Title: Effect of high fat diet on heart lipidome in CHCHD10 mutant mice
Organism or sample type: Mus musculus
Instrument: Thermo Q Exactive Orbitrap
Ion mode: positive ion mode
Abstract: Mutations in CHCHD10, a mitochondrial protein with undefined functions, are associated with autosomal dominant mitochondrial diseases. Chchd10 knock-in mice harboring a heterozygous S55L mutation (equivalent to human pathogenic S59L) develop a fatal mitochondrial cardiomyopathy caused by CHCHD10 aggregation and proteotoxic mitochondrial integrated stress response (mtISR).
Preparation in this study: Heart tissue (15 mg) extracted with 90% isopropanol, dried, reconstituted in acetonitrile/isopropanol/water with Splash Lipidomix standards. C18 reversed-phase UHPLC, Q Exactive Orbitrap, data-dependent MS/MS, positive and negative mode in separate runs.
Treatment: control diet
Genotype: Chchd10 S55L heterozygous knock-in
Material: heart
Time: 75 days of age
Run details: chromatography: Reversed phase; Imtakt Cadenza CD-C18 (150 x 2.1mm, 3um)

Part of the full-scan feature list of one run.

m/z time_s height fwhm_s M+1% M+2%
1184.124 1237 8.8e5 6 107 -
923.606 1237 6.1e5 6 - -
878.659 1237 5.0e5 8 - -
262.252 1237 2.7e5 9 - -
968.698 1238 1.6e6 7 54 -
707.500 1238 6.6e5 7 - -
660.555 1240 5.6e6 9 49 -
946.717 1240 2.4e6 10 56 22
644.596 1240 9.9e5 12 34 -
920.639 1240 7.4e5 12 62 -
626.586 1240 5.5e5 6 - -
892.677 1241 4.7e6 12 63 23
800.650 1241 2.0e6 9 - -
829.589 1241 1.0e6 12 - -
836.168 1241 9.0e5 6 - -
726.540 1241 8.9e5 9 25 -
918.692 1241 5.4e5 9 - -
914.658 1241 4.8e5 3 - -
752.556 1242 3.6e6 13 - -
874.697 1242 9.4e5 7 54 -
828.689 1242 9.1e5 14 53 -
903.653 1242 8.6e5 8 41 -
832.655 1242 5.7e5 10 - -
768.588 1242 5.5e5 9 - -
837.144 1242 5.0e5 8 - -
775.668 1243 2.3e6 10 51 -
854.603 1243 2.1e6 14 55 25
746.604 1243 1.7e6 14 55 -
854.661 1243 1.6e6 12 56 -
1022.749 1244 4.8e5 7 - -
819.694 1245 1.4e6 12 62 -
872.635 1245 1.0e6 13 68 77
388.341 1245 9.3e5 189 - -
1191.779 1246 3.3e6 20 76 34
802.677 1246 9.8e5 8 - -
625.518 1246 7.8e5 8 - -
646.549 1246 6.5e5 12 - -
642.545 1248 3.1e6 10 42 -
385.273 1248 2.7e6 9 31 -
770.649 1248 9.8e5 10 - -
